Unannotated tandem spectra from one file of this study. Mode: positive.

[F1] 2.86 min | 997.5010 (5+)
355.1572 | 31%; 544.2048 | 30%; 907.8181 | 34%; 948.8893 | 42%; 969.4890 | 33%; 997.4966 | 100%; 1004.4659 | 32%; 1153.8456 | 58%; 1682.8114 | 41%; 3253.0273 | 40%

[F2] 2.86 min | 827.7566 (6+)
344.1251 | 100%; 354.1757 | 47%; 355.1605 | 55%; 415.1618 | 56%; 424.2170 | 48%; 442.2285 | 46%; 544.2009 | 74%; 585.2534 | 46%; 830.8954 | 88%; 831.4030 | 83%

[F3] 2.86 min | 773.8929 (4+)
213.0880 | 74%; 226.1190 | 80%; 240.1351 | 36%; 241.0804 | 100%; 244.1311 | 21%; 259.0927 | 57%; 284.1241 | 23%; 312.1170 | 70%; 344.1260 | 21%; 441.1582 | 59%

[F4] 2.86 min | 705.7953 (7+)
341.1845 | 33%; 344.1329 | 37%; 378.8948 | 100%; 530.1854 | 35%; 569.2555 | 75%; 719.4017 | 36%; 886.3600 | 43%; 887.9485 | 54%; 888.4600 | 63%; 976.4939 | 31%

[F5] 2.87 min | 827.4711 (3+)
183.1485 | 32%; 185.0930 | 42%; 209.0915 | 32%; 213.0880 | 92%; 216.1354 | 32%; 222.1242 | 28%; 226.1186 | 100%; 240.1349 | 72%; 244.1301 | 34%; 344.1256 | 33%

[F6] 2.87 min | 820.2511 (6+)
394.0048 | 100%; 590.2918 | 47%; 623.6167 | 50%; 971.7289 | 44%; 1691.7396 | 50%; 2524.6262 | 55%; 3975.8149 | 58%

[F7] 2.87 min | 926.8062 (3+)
211.1452 | 60%; 226.1193 | 93%; 236.1039 | 35%; 254.1157 | 61%; 301.0330 | 100%; 313.1503 | 29%; 325.1880 | 31%; 340.1921 | 32%; 446.2267 | 42%; 932.7195 | 35%

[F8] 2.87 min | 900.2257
474.7672 | 100%

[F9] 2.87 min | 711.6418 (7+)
355.1604 | 96%; 416.8300 | 67%; 424.2170 | 89%; 442.2265 | 71%; 478.7791 | 65%; 585.2414 | 100%; 619.3091 | 71%; 638.3503 | 75%; 785.4121 | 72%; 1042.5256 | 68%

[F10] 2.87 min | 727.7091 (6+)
301.0386 | 100%; 344.1192 | 39%; 355.1572 | 51%; 378.8963 | 100%; 509.2920 | 40%; 543.2792 | 52%; 544.2048 | 40%; 603.0741 | 39%; 734.4012 | 52%; 783.4311 | 41%

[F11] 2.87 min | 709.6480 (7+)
344.1258 | 100%; 355.1615 | 59%; 415.1617 | 55%; 424.2177 | 54%; 442.2288 | 58%; 544.2025 | 68%; 585.2550 | 91%; 656.3706 | 55%; 830.9018 | 56%; 831.4074 | 67%

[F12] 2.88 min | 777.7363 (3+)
167.0823 | 35%; 183.1490 | 47%; 185.0910 | 45%; 211.1452 | 58%; 226.1193 | 100%; 240.1350 | 37%; 246.1458 | 33%; 456.2818 | 34%; 930.9874 | 44%; 931.5030 | 47%

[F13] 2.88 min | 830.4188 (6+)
355.1644 | 65%; 424.2170 | 90%; 442.2365 | 61%; 543.2792 | 73%; 619.3091 | 70%; 685.3630 | 73%; 778.3711 | 100%; 778.8842 | 79%; 821.9156 | 80%; 822.3965 | 60%

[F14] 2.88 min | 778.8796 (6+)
456.2793 | 22%; 621.3360 | 24%; 621.6616 | 12%; 858.4563 | 33%; 858.9675 | 17%; 882.9741 | 12%; 930.9918 | 19%; 931.5000 | 100%; 931.9852 | 59%; 932.5029 | 23%

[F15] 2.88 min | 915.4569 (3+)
189.0876 | 41%; 195.1118 | 39%; 227.1007 | 42%; 301.0498 | 41%; 457.1895 | 100%; 927.9673 | 38%; 941.9757 | 95%; 942.4582 | 69%; 998.5118 | 38%; 998.9861 | 69%

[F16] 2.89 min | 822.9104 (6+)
344.1260 | 61%; 569.2555 | 56%; 820.9301 | 75%; 886.3600 | 95%; 887.9485 | 100%; 888.4600 | 76%; 985.2660 | 52%; 1105.5177 | 54%; 1201.6034 | 55%; 1319.6409 | 50%

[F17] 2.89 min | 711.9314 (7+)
355.1556 | 64%; 360.1233 | 62%; 369.1825 | 37%; 424.2170 | 49%; 442.2265 | 49%; 543.2792 | 38%; 585.2439 | 100%; 638.3329 | 43%; 830.9183 | 48%; 831.4070 | 48%

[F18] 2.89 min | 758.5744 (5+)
281.0492 | 20%; 286.1035 | 20%; 288.1194 | 16%; 299.0633 | 100%; 301.0274 | 28%; 316.1155 | 80%; 344.9774 | 21%; 355.0710 | 18%; 359.0259 | 49%; 387.1516 | 43%

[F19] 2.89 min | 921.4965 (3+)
195.1118 | 18%; 198.1246 | 20%; 226.1192 | 100%; 297.1572 | 18%; 301.0274 | 18%; 323.1704 | 23%; 509.2913 | 26%; 609.3387 | 23%; 895.4949 | 17%; 1066.5287 | 20%

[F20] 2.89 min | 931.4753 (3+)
211.1452 | 41%; 226.1178 | 100%; 236.1039 | 61%; 254.1114 | 73%; 272.1227 | 33%; 295.1384 | 34%; 301.0498 | 63%; 313.1503 | 33%; 340.1854 | 45%; 411.2231 | 36%

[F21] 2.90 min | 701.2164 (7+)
341.1439 | 44%; 458.4744 | 50%; 607.3255 | 44%; 621.2994 | 76%; 621.8151 | 67%; 672.2636 | 39%; 677.8556 | 100%; 678.3484 | 74%; 956.1794 | 47%; 2798.9666 | 42%

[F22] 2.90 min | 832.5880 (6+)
344.1260 | 27%; 355.0710 | 88%; 355.1572 | 24%; 359.0254 | 28%; 405.1676 | 100%; 497.2338 | 30%; 569.7953 | 31%; 870.9825 | 31%; 970.4294 | 40%; 2373.7778 | 38%

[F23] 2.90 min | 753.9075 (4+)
211.1452 | 26%; 226.1193 | 100%; 284.1398 | 25%; 323.1710 | 25%; 509.2926 | 24%; 721.3999 | 27%; 734.4036 | 29%; 782.9407 | 32%; 1066.5343 | 28%; 1145.6492 | 27%

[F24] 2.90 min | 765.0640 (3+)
162.0762 | 39%; 183.1486 | 83%; 185.0934 | 43%; 211.1452 | 36%; 213.0852 | 38%; 216.1362 | 36%; 226.1190 | 100%; 240.1350 | 47%; 301.0442 | 29%; 372.2165 | 32%

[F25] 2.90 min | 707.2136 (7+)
344.1260 | 100%; 494.6255 | 70%; 566.2928 | 73%; 569.2555 | 93%; 690.3790 | 79%; 777.3929 | 71%; 889.4559 | 91%; 958.5325 | 99%; 1098.5663 | 81%; 2275.5042 | 82%

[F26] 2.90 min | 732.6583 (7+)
407.8423 | 81%; 734.3799 | 100%; 772.3912 | 64%; 1470.3241 | 61%; 2061.7166 | 68%

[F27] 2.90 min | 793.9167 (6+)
344.1260 | 100%; 355.1644 | 100%; 399.1165 | 46%; 544.2048 | 72%; 682.2342 | 60%; 729.8928 | 57%; 730.3799 | 54%; 779.9120 | 50%; 847.4629 | 51%; 980.5685 | 53%

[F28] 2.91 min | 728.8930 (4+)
212.1036 | 24%; 213.0889 | 42%; 216.1363 | 20%; 226.1181 | 100%; 240.1351 | 36%; 244.1311 | 24%; 258.1108 | 21%; 301.0554 | 18%; 323.1704 | 19%; 378.8963 | 22%

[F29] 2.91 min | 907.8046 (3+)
196.6273 | 30%; 212.1036 | 55%; 213.0886 | 91%; 226.1193 | 66%; 227.1008 | 31%; 240.0991 | 28%; 240.1351 | 68%; 301.0442 | 100%; 319.2340 | 35%; 431.3692 | 34%

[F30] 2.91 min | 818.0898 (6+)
728.3288 | 78%; 907.4071 | 68%; 2661.9392 | 100%

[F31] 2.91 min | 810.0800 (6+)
354.1749 | 21%; 360.1380 | 32%; 428.0332 | 100%; 457.1875 | 82%; 544.2048 | 33%; 554.2496 | 55%; 748.3561 | 25%; 758.3669 | 58%; 819.9210 | 22%; 871.4518 | 41%

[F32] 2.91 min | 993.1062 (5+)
344.1263 | 100%; 355.1631 | 43%; 544.2023 | 64%; 989.9047 | 40%; 1005.4454 | 49%; 1101.5822 | 46%; 1148.5621 | 53%; 1148.8547 | 49%; 1660.8051 | 63%; 1661.8212 | 46%

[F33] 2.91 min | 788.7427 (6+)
344.1260 | 100%; 348.0657 | 74%; 713.8619 | 74%; 774.3769 | 91%; 819.4423 | 83%; 826.4369 | 80%; 863.4706 | 75%; 1093.4636 | 74%; 1175.6501 | 79%; 2495.6011 | 74%

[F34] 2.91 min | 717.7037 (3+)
185.0934 | 30%; 201.0874 | 21%; 209.0909 | 30%; 213.0880 | 82%; 216.1351 | 20%; 226.1187 | 100%; 240.1343 | 39%; 244.1294 | 35%; 344.1252 | 32%; 889.9670 | 18%

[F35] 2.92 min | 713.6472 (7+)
344.1260 | 100%; 355.1572 | 52%; 424.2171 | 60%; 442.2265 | 60%; 454.2255 | 69%; 496.2473 | 49%; 585.2590 | 48%; 831.4070 | 64%; 839.4166 | 49%; 4610.4990 | 53%

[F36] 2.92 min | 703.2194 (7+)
430.1408 | 100%; 443.2265 | 64%; 1654.2780 | 65%; 1915.7001 | 70%; 2288.9639 | 79%

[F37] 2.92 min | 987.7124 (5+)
342.1268 | 72%; 413.1636 | 64%; 967.0955 | 40%; 967.2892 | 48%; 1105.5571 | 60%; 1141.3258 | 52%; 1145.6012 | 59%; 1146.1008 | 100%; 1146.3508 | 52%; 1146.6008 | 59%

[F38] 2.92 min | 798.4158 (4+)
226.1193 | 60%; 235.1140 | 24%; 240.1351 | 50%; 253.7595 | 25%; 301.0442 | 100%; 317.1563 | 28%; 542.0172 | 30%; 746.6667 | 26%; 798.4260 | 51%; 2003.2939 | 27%

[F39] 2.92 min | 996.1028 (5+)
585.2438 | 53%; 997.6995 | 71%; 997.9025 | 100%; 1032.5522 | 44%; 2836.2139 | 57%; 2862.3367 | 50%

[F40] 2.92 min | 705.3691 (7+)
378.8950 | 59%; 530.1854 | 53%; 569.2531 | 100%; 705.3797 | 42%; 719.4017 | 55%; 773.3138 | 40%; 886.3574 | 77%; 887.9535 | 78%; 888.4716 | 71%; 1105.5571 | 50%

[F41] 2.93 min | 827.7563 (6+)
344.1258 | 93%; 354.1747 | 58%; 355.1612 | 55%; 415.1612 | 50%; 424.2160 | 51%; 442.2301 | 49%; 544.2028 | 83%; 830.8970 | 94%; 831.4073 | 100%; 1005.4540 | 46%

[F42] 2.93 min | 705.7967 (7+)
530.1837 | 51%; 569.2574 | 100%; 719.3997 | 45%; 773.3118 | 45%; 848.4334 | 41%; 886.3638 | 85%; 887.3694 | 39%; 887.9520 | 89%; 888.4778 | 81%; 1105.5592 | 54%

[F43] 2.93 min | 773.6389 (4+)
213.0853 | 85%; 226.1192 | 89%; 240.1356 | 44%; 241.0802 | 100%; 244.1270 | 23%; 259.0927 | 53%; 312.1160 | 65%; 441.1601 | 48%; 667.0029 | 41%; 667.3508 | 29%

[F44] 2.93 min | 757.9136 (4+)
211.1452 | 27%; 213.0886 | 25%; 226.1196 | 100%; 299.0642 | 56%; 359.0327 | 28%; 509.2936 | 33%; 580.3352 | 22%; 735.4064 | 25%; 790.4514 | 33%; 1160.6494 | 22%

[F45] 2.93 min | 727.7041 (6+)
301.0555 | 62%; 344.1192 | 36%; 355.1644 | 33%; 378.8963 | 100%; 585.2590 | 50%; 629.9334 | 42%; 656.3657 | 46%; 783.9257 | 56%; 819.4423 | 39%; 2287.6714 | 35%

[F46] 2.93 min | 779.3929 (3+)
167.0824 | 39%; 183.1488 | 55%; 185.0908 | 50%; 195.1118 | 29%; 211.1452 | 42%; 213.0852 | 35%; 226.1187 | 100%; 240.1353 | 57%; 779.3977 | 45%; 931.9860 | 31%

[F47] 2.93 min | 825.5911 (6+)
354.1749 | 75%; 453.2399 | 61%; 522.2679 | 40%; 621.3326 | 25%; 641.3609 | 100%; 785.9352 | 90%; 786.4293 | 68%; 786.9266 | 56%; 827.4324 | 34%; 901.4797 | 45%

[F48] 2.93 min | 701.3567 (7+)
349.0997 | 37%; 425.8633 | 39%; 457.1914 | 35%; 465.4990 | 35%; 621.3160 | 100%; 677.8556 | 76%; 678.3484 | 91%; 678.8608 | 42%; 744.0018 | 38%

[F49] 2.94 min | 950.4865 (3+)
213.0886 | 5%; 226.1193 | 12%; 240.1351 | 6%; 244.0943 | 5%; 301.0386 | 16%; 827.4579 | 4%; 920.4571 | 7%; 932.4749 | 6%; 950.4931 | 100%; 1981.0535 | 5%

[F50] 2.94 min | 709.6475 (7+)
344.1265 | 100%; 355.1628 | 61%; 415.1611 | 53%; 424.2175 | 53%; 442.2295 | 62%; 544.2022 | 67%; 585.2556 | 86%; 656.3678 | 51%; 830.9004 | 47%; 831.4073 | 63%

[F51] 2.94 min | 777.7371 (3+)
167.0815 | 30%; 183.1488 | 38%; 185.0927 | 38%; 195.1118 | 28%; 198.1243 | 30%; 211.1445 | 42%; 226.1191 | 100%; 240.1350 | 45%; 931.0068 | 32%; 931.5011 | 41%

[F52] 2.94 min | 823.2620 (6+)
530.1854 | 36%; 569.2555 | 38%; 719.4017 | 55%; 879.4601 | 30%; 886.3600 | 65%; 887.3807 | 30%; 887.9524 | 100%; 888.4600 | 57%; 976.4939 | 36%; 1105.5571 | 45%

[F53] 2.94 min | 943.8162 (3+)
211.1452 | 73%; 226.1193 | 94%; 240.1351 | 72%; 246.1459 | 40%; 254.1157 | 63%; 301.0330 | 100%; 456.2797 | 40%; 931.0095 | 46%; 931.4976 | 59%; 2792.9353 | 37%

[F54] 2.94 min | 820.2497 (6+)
340.1855 | 50%; 358.1725 | 48%; 382.9185 | 52%; 394.0048 | 87%; 617.3286 | 100%; 624.4031 | 54%; 809.7092 | 53%; 1023.4940 | 52%; 2143.2483 | 57%; 2704.1589 | 60%

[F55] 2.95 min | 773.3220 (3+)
183.0773 | 49%; 185.0935 | 43%; 213.0853 | 86%; 226.1197 | 75%; 240.1350 | 44%; 241.0803 | 100%; 259.0931 | 69%; 312.1193 | 76%; 441.1602 | 44%; 667.0176 | 46%

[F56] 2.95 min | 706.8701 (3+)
185.0906 | 27%; 187.1427 | 25%; 195.1110 | 25%; 207.1126 | 56%; 209.0914 | 28%; 213.0882 | 69%; 226.1192 | 100%; 240.1342 | 48%; 244.1310 | 37%; 569.2532 | 33%

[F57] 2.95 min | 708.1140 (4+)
195.0767 | 25%; 195.1118 | 30%; 209.0919 | 29%; 213.0859 | 66%; 215.1369 | 27%; 216.1363 | 27%; 226.1198 | 100%; 240.1351 | 75%; 244.1311 | 34%; 301.0274 | 33%

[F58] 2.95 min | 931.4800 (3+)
211.1448 | 74%; 226.1190 | 97%; 236.1035 | 92%; 254.1152 | 100%; 313.1496 | 33%; 340.1852 | 50%; 380.1885 | 38%; 411.2214 | 39%; 621.2977 | 38%; 675.3459 | 46%

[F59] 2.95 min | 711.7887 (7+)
355.1572 | 41%; 360.1233 | 62%; 385.2462 | 100%; 442.2365 | 46%; 543.2656 | 35%; 585.2590 | 60%; 623.3492 | 40%; 778.3944 | 39%; 830.9183 | 34%; 831.3813 | 40%

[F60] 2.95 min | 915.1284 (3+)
217.0808 | 50%; 360.1379 | 49%; 457.1916 | 100%; 928.4531 | 42%; 941.9658 | 85%; 942.4654 | 87%; 942.9553 | 50%; 998.5131 | 60%; 998.9984 | 72%; 999.4948 | 41%

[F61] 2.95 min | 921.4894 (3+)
195.1118 | 22%; 198.1246 | 21%; 226.1190 | 100%; 297.1572 | 26%; 301.0498 | 25%; 420.2216 | 15%; 471.2552 | 18%; 509.2919 | 21%; 609.3387 | 14%; 1066.5287 | 18%

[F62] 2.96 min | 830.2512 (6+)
442.2265 | 100%; 619.3092 | 88%; 625.2918 | 66%; 656.3657 | 57%; 778.3944 | 90%; 778.8842 | 47%; 821.8904 | 57%; 822.3965 | 53%; 831.8962 | 61%; 2460.1167 | 53%

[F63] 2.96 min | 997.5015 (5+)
344.1329 | 33%; 997.4966 | 100%; 1086.5870 | 42%; 3963.7322 | 41%

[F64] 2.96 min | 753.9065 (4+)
211.1446 | 25%; 226.1193 | 100%; 297.1567 | 24%; 509.2925 | 24%; 721.3934 | 26%; 734.4042 | 29%; 782.9396 | 26%; 783.4395 | 25%; 1066.5337 | 26%; 1145.6525 | 24%

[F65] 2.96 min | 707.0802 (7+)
341.1845 | 34%; 569.2555 | 82%; 570.2629 | 52%; 848.4437 | 47%; 886.3600 | 55%; 887.9769 | 43%; 888.4600 | 100%; 888.9719 | 47%; 1105.5177 | 34%; 1106.5443 | 61%

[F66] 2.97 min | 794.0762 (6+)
337.1545 | 57%; 344.1260 | 60%; 430.3899 | 62%; 567.2198 | 59%; 666.2787 | 100%; 730.3799 | 66%; 774.3769 | 57%

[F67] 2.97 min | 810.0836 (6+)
428.0318 | 100%; 457.1914 | 44%; 554.2496 | 36%; 758.3670 | 38%; 759.3544 | 20%; 826.4369 | 23%; 871.4518 | 34%; 1630.9093 | 23%; 2764.9436 | 27%; 3473.5737 | 25%

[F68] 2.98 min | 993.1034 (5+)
344.1270 | 100%; 355.1644 | 63%; 415.1632 | 61%; 544.2034 | 66%; 619.3091 | 50%; 936.4922 | 45%; 1101.5430 | 54%; 1148.6040 | 66%; 1660.7977 | 52%; 1661.8153 | 43%

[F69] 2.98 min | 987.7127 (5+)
431.1865 | 64%; 432.1975 | 65%; 530.1854 | 50%; 551.2364 | 73%; 552.2411 | 100%; 581.3270 | 61%; 887.9769 | 52%; 1145.6012 | 83%; 1145.8510 | 62%; 1146.1008 | 87%

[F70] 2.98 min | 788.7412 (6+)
330.1351 | 85%; 344.1329 | 93%; 373.1743 | 84%; 390.8170 | 82%; 442.2265 | 93%; 779.4213 | 100%; 819.4423 | 94%

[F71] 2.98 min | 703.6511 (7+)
355.1572 | 17%; 378.8963 | 65%; 430.1415 | 100%; 543.2249 | 30%; 769.4042 | 20%; 914.4610 | 21%; 1408.7769 | 18%

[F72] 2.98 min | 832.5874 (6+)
348.0727 | 38%; 355.0710 | 100%; 405.1677 | 71%; 455.1519 | 34%; 2519.7310 | 37%; 2871.7300 | 38%; 4659.9595 | 39%

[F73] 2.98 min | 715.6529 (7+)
344.1260 | 100%; 351.5068 | 48%; 480.2106 | 54%; 664.3627 | 61%; 752.5936 | 53%; 765.0923 | 55%; 1171.7222 | 67%; 3016.7642 | 59%

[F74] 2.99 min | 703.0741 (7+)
378.8963 | 17%; 393.9208 | 13%; 430.1505 | 100%; 431.1481 | 19%; 539.2643 | 13%; 543.2249 | 21%; 557.2312 | 14%; 596.3892 | 13%; 860.7804 | 16%; 3497.2092 | 16%

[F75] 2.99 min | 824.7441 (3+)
173.1283 | 41%; 185.0935 | 37%; 197.1285 | 38%; 209.0919 | 30%; 213.0879 | 62%; 226.1192 | 100%; 240.1350 | 42%; 244.1311 | 33%; 301.0386 | 35%; 383.2323 | 32%

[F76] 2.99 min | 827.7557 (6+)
344.1257 | 100%; 355.1621 | 48%; 424.2178 | 52%; 442.2283 | 59%; 544.2007 | 69%; 585.2531 | 46%; 773.8892 | 51%; 830.8972 | 62%; 831.4092 | 89%; 936.4600 | 45%

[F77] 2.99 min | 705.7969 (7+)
530.1929 | 49%; 569.2524 | 81%; 719.4071 | 39%; 773.3090 | 45%; 848.4473 | 39%; 886.3599 | 71%; 887.9534 | 92%; 888.4695 | 100%; 888.9756 | 46%; 1105.5671 | 41%

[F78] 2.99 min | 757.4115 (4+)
211.1446 | 27%; 226.1195 | 100%; 299.0638 | 41%; 509.2818 | 25%; 580.3230 | 28%; 735.4108 | 41%; 741.4163 | 38%; 741.9219 | 26%; 789.9401 | 32%; 790.4474 | 30%

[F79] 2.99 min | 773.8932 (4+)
213.0877 | 75%; 226.1190 | 71%; 231.0986 | 28%; 240.1351 | 48%; 241.0806 | 37%; 301.0498 | 24%; 667.0191 | 100%; 667.3510 | 60%; 849.4261 | 24%; 895.4662 | 23%

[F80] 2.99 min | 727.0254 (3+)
155.0810 | 73%; 212.1033 | 59%; 229.0824 | 45%; 231.0612 | 55%; 344.1117 | 100%; 415.1455 | 69%; 472.1712 | 88%; 783.4082 | 63%; 818.9396 | 36%; 819.4346 | 38%

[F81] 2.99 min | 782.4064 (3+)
161.0928 | 46%; 167.0800 | 42%; 183.1491 | 50%; 185.0908 | 31%; 195.1118 | 42%; 211.1440 | 52%; 226.1196 | 100%; 240.1350 | 40%; 567.3502 | 31%; 938.4951 | 41%

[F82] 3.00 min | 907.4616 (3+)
213.0853 | 51%; 226.1193 | 75%; 227.1008 | 44%; 240.1351 | 55%; 301.0162 | 100%; 716.6340 | 52%; 820.6523 | 46%; 907.4657 | 46%; 971.9890 | 50%; 1206.6270 | 49%

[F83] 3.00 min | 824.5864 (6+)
344.1260 | 25%; 383.2324 | 74%; 471.8049 | 27%; 480.2784 | 100%; 481.2856 | 38%; 501.5225 | 22%; 569.6056 | 27%; 723.3327 | 28%; 826.4114 | 32%; 831.4071 | 28%

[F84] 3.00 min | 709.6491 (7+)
344.1268 | 100%; 355.1633 | 59%; 415.1617 | 58%; 424.2179 | 61%; 442.2300 | 72%; 544.2018 | 79%; 585.2423 | 94%; 716.2797 | 55%; 830.9067 | 52%; 831.4110 | 84%

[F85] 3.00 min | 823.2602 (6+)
530.1854 | 48%; 886.3488 | 81%; 887.3807 | 35%; 887.9499 | 100%; 888.4600 | 60%; 888.9435 | 47%; 981.0301 | 32%; 1105.5571 | 47%; 1218.5939 | 33%; 1319.6923 | 32%

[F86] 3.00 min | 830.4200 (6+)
355.1644 | 59%; 424.2171 | 84%; 442.2265 | 51%; 685.3438 | 57%; 739.3616 | 51%; 778.3711 | 100%; 791.4008 | 54%; 830.4300 | 94%; 831.9220 | 94%; 1006.4510 | 59%

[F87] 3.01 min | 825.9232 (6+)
354.1749 | 77%; 440.7626 | 69%; 532.0644 | 67%; 768.3743 | 76%; 4565.4629 | 91%; 4778.6265 | 100%

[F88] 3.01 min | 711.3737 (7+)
344.1260 | 60%; 355.1644 | 44%; 398.8171 | 44%; 424.2170 | 44%; 442.2265 | 45%; 544.2048 | 47%; 585.2589 | 62%; 656.3656 | 41%; 711.3720 | 100%; 831.4070 | 40%

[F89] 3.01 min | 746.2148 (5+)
268.1667 | 67%; 301.0498 | 64%; 457.1914 | 58%; 630.3070 | 72%; 979.5475 | 82%; 980.0413 | 100%; 980.5355 | 78%; 1113.6515 | 59%; 1120.5857 | 83%; 1205.6378 | 81%

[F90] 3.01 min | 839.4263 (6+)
472.2783 | 40%; 588.0045 | 28%; 740.3553 | 28%; 839.4166 | 100%; 840.9590 | 58%; 1019.4986 | 27%; 1209.6473 | 34%; 1882.8253 | 28%

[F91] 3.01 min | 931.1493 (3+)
211.1452 | 70%; 216.1363 | 36%; 226.1190 | 100%; 236.1039 | 87%; 240.1351 | 37%; 254.1114 | 63%; 340.1854 | 48%; 450.2302 | 45%; 510.2681 | 39%; 675.3427 | 45%

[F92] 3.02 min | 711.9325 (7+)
342.1268 | 100%; 355.1572 | 95%; 385.2456 | 64%; 585.2590 | 83%; 778.3711 | 67%; 830.8926 | 65%; 831.4070 | 88%; 911.4405 | 60%; 958.5006 | 61%; 4277.1992 | 62%

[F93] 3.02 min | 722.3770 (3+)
169.0957 | 56%; 185.0908 | 38%; 213.0882 | 86%; 226.1191 | 100%; 240.1350 | 37%; 244.1311 | 40%; 883.4492 | 37%; 968.5173 | 44%; 969.5212 | 37%; 996.5162 | 39%

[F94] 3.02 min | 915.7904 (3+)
189.0876 | 65%; 199.1072 | 50%; 227.1007 | 81%; 301.0554 | 51%; 457.1913 | 100%; 941.9614 | 99%; 942.4582 | 86%; 942.9553 | 71%; 998.5118 | 68%; 998.9861 | 78%

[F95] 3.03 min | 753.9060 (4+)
211.1452 | 20%; 226.1189 | 100%; 284.1395 | 24%; 509.2920 | 20%; 580.3202 | 17%; 721.3943 | 23%; 734.4012 | 18%; 782.9369 | 24%; 783.4302 | 28%; 1066.5287 | 25%

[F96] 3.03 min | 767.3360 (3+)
183.1118 | 21%; 185.0935 | 20%; 207.1132 | 15%; 213.0886 | 23%; 216.0987 | 23%; 226.1193 | 28%; 240.1350 | 33%; 261.1282 | 100%; 301.0498 | 21%; 687.3704 | 16%

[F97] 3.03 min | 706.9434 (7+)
569.2555 | 100%; 719.4017 | 52%; 773.3138 | 54%; 789.8972 | 52%; 886.3600 | 76%; 887.3807 | 59%; 888.4600 | 83%; 888.9719 | 62%; 1105.5571 | 69%; 1319.6923 | 62%

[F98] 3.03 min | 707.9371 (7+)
569.2556 | 78%; 656.3476 | 77%; 685.8641 | 84%; 887.9485 | 100%; 888.9435 | 84%

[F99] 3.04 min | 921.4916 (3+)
195.1148 | 28%; 198.1246 | 29%; 226.1193 | 100%; 297.1572 | 32%; 301.0274 | 71%; 425.2507 | 32%; 554.1235 | 28%; 580.3202 | 29%; 1066.5287 | 30%; 1215.8585 | 35%

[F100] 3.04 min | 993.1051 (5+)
344.1275 | 100%; 355.1644 | 53%; 415.1632 | 56%; 544.2048 | 75%; 585.2590 | 44%; 990.0976 | 54%; 1148.3534 | 44%; 1148.5623 | 57%; 1660.7977 | 62%; 1661.8154 | 50%

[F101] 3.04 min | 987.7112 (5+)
418.1945 | 17%; 419.1970 | 15%; 431.1959 | 62%; 432.1970 | 60%; 515.2140 | 16%; 516.2220 | 17%; 533.2277 | 25%; 534.2308 | 29%; 551.2364 | 81%; 552.2380 | 100%

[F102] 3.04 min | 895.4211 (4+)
301.0443 | 95%; 361.1968 | 52%; 389.1882 | 98%; 426.1937 | 49%; 510.2681 | 52%; 538.2575 | 68%; 588.7706 | 100%; 851.3695 | 99%; 1176.5161 | 98%; 1177.5132 | 51%

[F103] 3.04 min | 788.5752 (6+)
344.1260 | 88%; 348.0727 | 100%; 364.5359 | 95%; 613.3468 | 88%; 641.3039 | 74%; 649.0087 | 82%; 701.1553 | 80%; 793.0765 | 78%; 898.0608 | 79%

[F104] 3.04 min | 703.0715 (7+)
600.1594 | 82%; 999.9360 | 80%; 2997.1167 | 100%; 3355.7834 | 79%; 4879.4878 | 87%

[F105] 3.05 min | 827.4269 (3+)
183.1491 | 30%; 185.0933 | 39%; 209.0916 | 30%; 213.0882 | 91%; 216.1356 | 29%; 226.1189 | 100%; 240.0990 | 26%; 240.1344 | 67%; 244.1297 | 32%; 344.1253 | 24%

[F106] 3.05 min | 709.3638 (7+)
344.1257 | 100%; 355.1623 | 59%; 424.2168 | 56%; 442.2288 | 65%; 544.2047 | 69%; 585.2548 | 92%; 656.3682 | 54%; 769.8877 | 45%; 773.8886 | 48%; 831.4025 | 70%

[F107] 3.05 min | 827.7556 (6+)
344.1309 | 100%; 355.1644 | 47%; 424.2170 | 37%; 442.2265 | 39%; 544.2017 | 50%; 769.6562 | 37%; 830.9180 | 88%; 831.3996 | 92%; 907.4657 | 42%; 1005.4576 | 43%

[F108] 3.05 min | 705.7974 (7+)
530.1840 | 67%; 569.2561 | 99%; 719.4092 | 49%; 773.3138 | 44%; 886.3632 | 91%; 887.3806 | 39%; 887.9472 | 100%; 888.4803 | 82%; 888.9719 | 40%; 1105.5570 | 40%

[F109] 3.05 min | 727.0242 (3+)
155.0811 | 59%; 212.1036 | 50%; 226.1193 | 39%; 229.0829 | 43%; 231.0609 | 58%; 344.1111 | 100%; 415.1457 | 66%; 472.1667 | 90%; 783.4091 | 60%; 783.9255 | 46%

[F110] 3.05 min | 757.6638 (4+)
211.1452 | 24%; 226.1192 | 100%; 284.1395 | 24%; 297.1572 | 20%; 299.0628 | 57%; 359.0327 | 34%; 509.2796 | 22%; 735.4064 | 30%; 741.4161 | 23%; 789.9448 | 37%

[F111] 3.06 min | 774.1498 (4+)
213.0856 | 100%; 226.1194 | 82%; 240.1351 | 56%; 244.1311 | 45%; 286.1762 | 66%; 301.0274 | 49%; 339.2042 | 39%; 357.2132 | 96%; 561.9204 | 31%; 667.3508 | 53%

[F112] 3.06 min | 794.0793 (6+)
344.1260 | 88%; 415.1632 | 58%; 546.2823 | 56%; 575.4438 | 58%; 781.4106 | 100%; 951.1526 | 70%; 1171.0765 | 90%; 1171.5930 | 73%; 1242.9740 | 60%; 3632.4426 | 61%

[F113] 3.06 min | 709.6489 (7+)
344.1259 | 100%; 355.1640 | 53%; 415.1628 | 62%; 424.2186 | 60%; 442.2317 | 62%; 544.2040 | 70%; 585.2421 | 81%; 830.8962 | 60%; 831.4096 | 64%; 916.3657 | 51%

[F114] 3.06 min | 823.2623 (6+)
530.1985 | 49%; 569.2555 | 48%; 886.3600 | 75%; 887.9484 | 100%; 888.4830 | 85%; 888.9719 | 38%; 967.5153 | 40%; 976.4939 | 41%; 985.2660 | 40%; 1105.5571 | 47%

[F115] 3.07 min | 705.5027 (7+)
530.1854 | 43%; 569.2522 | 100%; 719.4017 | 62%; 773.3138 | 53%; 886.3652 | 69%; 887.3807 | 45%; 887.9471 | 91%; 888.4705 | 87%; 1105.5520 | 69%; 1319.6923 | 43%

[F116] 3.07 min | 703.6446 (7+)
342.1269 | 60%; 378.8963 | 100%; 406.6161 | 51%; 413.1636 | 52%; 427.2157 | 64%; 1485.6340 | 51%

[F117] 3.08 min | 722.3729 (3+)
155.0811 | 29%; 169.0966 | 31%; 185.0935 | 30%; 199.1072 | 34%; 201.0877 | 44%; 209.0900 | 41%; 213.0878 | 94%; 226.1190 | 100%; 240.1331 | 53%; 244.1308 | 39%

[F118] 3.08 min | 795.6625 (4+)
223.1091 | 59%; 240.0991 | 57%; 240.1351 | 84%; 243.1102 | 93%; 258.1105 | 96%; 259.0930 | 54%; 301.0442 | 54%; 1171.0859 | 100%; 1171.5929 | 79%; 1172.1097 | 71%

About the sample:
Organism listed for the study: Rattus norvegicus
Instrument: Thermo Q Exactive HF-X Orbitrap
This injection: method: positive ion mode, reversed phase HSS T3; chromatography: Reversed phase; ACQUITY UPLC HSS T3 (100 x 2.1mm,1.8um); material: Rat H9C2 cell line
Dataset: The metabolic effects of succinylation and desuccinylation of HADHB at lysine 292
